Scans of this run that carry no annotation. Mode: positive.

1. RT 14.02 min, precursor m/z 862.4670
over 15%: [827.430]
up to 15%: [845.553 844.457 677.607 775.453]

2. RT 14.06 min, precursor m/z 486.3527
over 15%: [399.228 469.364]
up to 15%: [386.177 468.408 450.338 387.230 477.707 385.188]

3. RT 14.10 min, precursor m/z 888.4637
over 15%: [493.258 777.436 703.384 737.314 871.286]
up to 15%: [419.219 569.319]

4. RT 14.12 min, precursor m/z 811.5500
over 15%: [794.516 751.509 793.563]
up to 15%: [750.574 795.208]

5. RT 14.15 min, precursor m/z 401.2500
over 15%: [199.072 201.076 200.075 101.095 143.009 301.165 145.014 98.984]
up to 15%: [102.098 300.163]

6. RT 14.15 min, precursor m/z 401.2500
over 15%: [301.131 300.156 299.155]
up to 15%: [199.053 201.033 200.042 301.742]

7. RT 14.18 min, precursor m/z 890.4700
over 15%: [779.422 494.251 495.262 705.513 493.263 739.377 873.566 778.433 855.460 704.376]

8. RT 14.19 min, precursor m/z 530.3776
over 15%: [389.217 132.026 513.248 387.205 512.328]
up to 15%: [521.241 500.822 388.230 522.073 495.245]

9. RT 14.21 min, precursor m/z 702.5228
over 15%: [685.464 364.229 684.530]
up to 15%: [339.282 227.136 571.403 303.334 667.385 457.325]

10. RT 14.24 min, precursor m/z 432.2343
over 15%: [415.239 361.316]
up to 15%: [414.237 317.184 362.390 397.298 386.242]

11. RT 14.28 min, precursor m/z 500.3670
over 15%: [359.233 482.273 483.310]
up to 15%: [119.042 399.227]

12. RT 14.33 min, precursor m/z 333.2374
over 15%: [263.152 315.218 303.224 233.143]
up to 15%: [314.295 277.155 287.187 249.145 305.213 270.306]

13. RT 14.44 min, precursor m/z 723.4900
over 15%: [706.490 663.498 705.675]
up to 15%: [662.652 707.239]

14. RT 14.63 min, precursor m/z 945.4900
over 15%: [493.245 494.312 928.475 778.461 760.461 742.352 910.442 475.288 476.290]
up to 15%: [927.533]

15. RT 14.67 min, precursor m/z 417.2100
over 15%: [118.997 120.021 347.189 297.061 399.206 361.135 121.026 296.083]
up to 15%: [335.159 371.239]

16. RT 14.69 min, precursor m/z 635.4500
over 15%: [618.417 617.510]
up to 15%: [575.427 619.138]

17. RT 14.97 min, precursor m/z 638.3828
over 15%: [620.454 621.439]
up to 15%: [619.548]

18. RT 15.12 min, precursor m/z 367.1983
over 15%: [367.198 297.121 331.222 261.144]
up to 15%: [269.126 315.131 339.204 303.227 233.149]

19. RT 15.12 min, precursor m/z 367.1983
over 15%: [297.076 331.190]
up to 15%: [349.226 348.253 339.173 311.118]

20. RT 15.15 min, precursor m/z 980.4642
over 15%: [493.233 777.447 795.375 511.213 963.474]
up to 15%: [962.486 227.108 945.680 577.584 934.485]

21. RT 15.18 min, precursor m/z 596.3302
over 15%: [184.013]

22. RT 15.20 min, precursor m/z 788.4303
over 15%: [753.395 677.370 184.009 603.569]
up to 15%: [419.202 393.309]

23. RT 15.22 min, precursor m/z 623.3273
over 15%: [225.087 124.999 101.096 199.072 169.025 151.015]
up to 15%: [299.161 443.251 283.018 341.302]

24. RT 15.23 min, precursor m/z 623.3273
over 15%: [325.148 225.035]
up to 15%: [523.250 399.231 443.250 299.135 605.440]

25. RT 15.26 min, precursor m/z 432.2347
over 15%: [415.193 361.229 317.193 362.216]
up to 15%: [414.280 318.209 385.359 386.300 424.321 320.812]

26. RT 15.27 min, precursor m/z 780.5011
over 15%: [763.525 720.524 291.198 235.071]
up to 15%: [335.205 279.089 637.333 247.165 764.224 719.569]

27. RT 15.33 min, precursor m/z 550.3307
over 15%: [541.572 533.360 507.265 532.670 265.127]
up to 15%: [506.297 409.302]

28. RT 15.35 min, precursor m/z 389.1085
over 15%: [371.217 353.201 333.137 297.078 351.189 352.204 361.271 315.303 372.246 343.208]

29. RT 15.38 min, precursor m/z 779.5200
over 15%: [719.507 762.479 763.508]
up to 15%: [291.204 235.054 335.271 279.125 392.336 716.480]

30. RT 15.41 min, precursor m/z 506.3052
over 15%: [489.308]
up to 15%: [488.405 408.239 265.140 407.221 325.077 471.256]

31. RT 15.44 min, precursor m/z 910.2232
over 15%: [650.545 823.276 892.603 649.565]
up to 15%: [283.038 893.621 875.582 570.252 725.558 628.689]

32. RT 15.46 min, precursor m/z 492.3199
over 15%: [475.301]
up to 15%: [474.380 483.721 421.300 436.204 422.290 456.300 455.327]

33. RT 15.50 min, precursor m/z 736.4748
over 15%: [719.499 676.506 291.209 235.077]
up to 15%: [335.229 279.098 593.339 247.175 323.137 191.031]

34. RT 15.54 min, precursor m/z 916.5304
over 15%: [899.529 291.182 283.020 335.197 327.043]
up to 15%: [247.173 238.995 773.442 317.267 299.154]

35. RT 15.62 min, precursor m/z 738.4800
over 15%: [721.489]
up to 15%: [291.195 292.163 235.014 720.463 293.164 236.055 595.318 336.224 335.230]

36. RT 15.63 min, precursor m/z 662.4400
over 15%: [617.454 551.358 645.431 291.209 491.300 550.363]
up to 15%: [335.230 618.455 644.301 205.060]

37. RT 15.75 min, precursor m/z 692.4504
over 15%: [675.516 291.222]
up to 15%: [235.102 335.262 549.335 632.509 279.114 247.186 323.159 191.050]

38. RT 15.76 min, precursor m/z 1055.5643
over 15%: [554.285 502.277 413.262 361.247]

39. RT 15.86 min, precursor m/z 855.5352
over 15%: [704.543 764.545 528.415 484.384 616.486 572.444 296.177 340.218 748.615 440.316]

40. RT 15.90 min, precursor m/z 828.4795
over 15%: [811.488 291.203 283.049 335.213 327.086 685.361]
up to 15%: [247.143 238.993 195.001 317.233]

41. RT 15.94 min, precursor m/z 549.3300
over 15%: [184.010 532.386 184.993]
up to 15%: [531.345 540.888]

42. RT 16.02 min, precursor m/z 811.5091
over 15%: [660.503 720.516 484.348 572.439 528.403 296.154 340.204 440.316 515.327 471.300]

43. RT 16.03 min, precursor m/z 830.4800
over 15%: [813.454 812.483 291.175 285.029 335.165 283.021 292.173 687.335]
up to 15%: [329.061 247.144]

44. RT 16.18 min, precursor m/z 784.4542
over 15%: [767.468 291.183 283.040 335.212 641.295 327.060 247.150]
up to 15%: [238.996 194.985 371.083]

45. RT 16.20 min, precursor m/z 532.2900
over 15%: [391.272 390.288 389.307]
up to 15%: [486.362]

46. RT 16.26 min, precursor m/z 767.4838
over 15%: [616.468 528.402 676.477 440.322 484.375 296.169 471.329 340.216 750.510 515.308]

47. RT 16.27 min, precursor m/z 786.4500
over 15%: [769.473 291.204 285.058 184.019 335.205 768.547 643.318 329.092 283.023 247.169]

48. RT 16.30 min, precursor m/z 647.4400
over 15%: [630.436 587.416 631.446 291.217]
up to 15%: [505.250 235.078 335.239 629.551 279.079]

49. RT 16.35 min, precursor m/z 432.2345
over 15%: [361.263 415.205 362.264 414.244]
up to 15%: [317.212 288.259 413.311 320.921 304.289 397.286]

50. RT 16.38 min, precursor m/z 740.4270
over 15%: [723.435 291.178 283.036 597.280 335.191 327.061]
up to 15%: [247.135 150.939 238.984 194.982]

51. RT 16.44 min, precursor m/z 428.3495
over 15%: [355.161 299.084 410.247 411.242 382.204 354.176 397.261 341.013]
up to 15%: [243.009 318.892]

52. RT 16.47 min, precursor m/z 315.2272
over 15%: [117.029 209.073 165.045 245.146 297.194 133.016 187.053 177.117 193.060]
up to 15%: [227.102]

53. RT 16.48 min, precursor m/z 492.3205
over 15%: [475.317 483.894 436.228 421.315]
up to 15%: [474.411 422.306 435.223 456.292 432.313]

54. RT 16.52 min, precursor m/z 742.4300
over 15%: [725.437 291.173 285.033 335.221 599.291 329.076]
up to 15%: [152.927 247.133 724.389 292.165]

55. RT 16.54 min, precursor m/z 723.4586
over 15%: [572.422 296.165 484.352 632.451 440.318 340.203 515.314 471.351 706.482 427.304]

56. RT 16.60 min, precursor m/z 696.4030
over 15%: [679.395 291.183 553.212 283.029 335.195 150.928 327.038]
up to 15%: [247.137 194.969 238.975]

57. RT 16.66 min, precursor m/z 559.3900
over 15%: [542.378 499.366 418.310]
up to 15%: [416.286 541.603 542.992 417.307]

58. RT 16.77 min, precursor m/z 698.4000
over 15%: [681.368 291.174 555.222 285.029 335.213 152.940 329.068]
up to 15%: [247.145 240.995 196.984]

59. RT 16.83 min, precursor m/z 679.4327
over 15%: [528.392 296.168 440.329 471.314 662.443 588.444 515.360 340.210 427.315 384.250]

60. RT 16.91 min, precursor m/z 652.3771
over 15%: [509.217 635.375 291.193 283.054 150.944 335.228 597.369 327.077 259.140 209.066]

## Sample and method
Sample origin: Homo sapiens
MS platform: LTQ Orbitrap Velos
Preparation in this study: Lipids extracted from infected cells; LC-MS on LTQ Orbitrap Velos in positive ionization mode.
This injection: strain: 2B4; material: cells; treatment: icSARS-CoV delta ORF6 mutant infection; method: lipidomics, positive ionization, LTQ Orbitrap Velos; dose: MOI 5; time: 12 h post-infection
Dataset: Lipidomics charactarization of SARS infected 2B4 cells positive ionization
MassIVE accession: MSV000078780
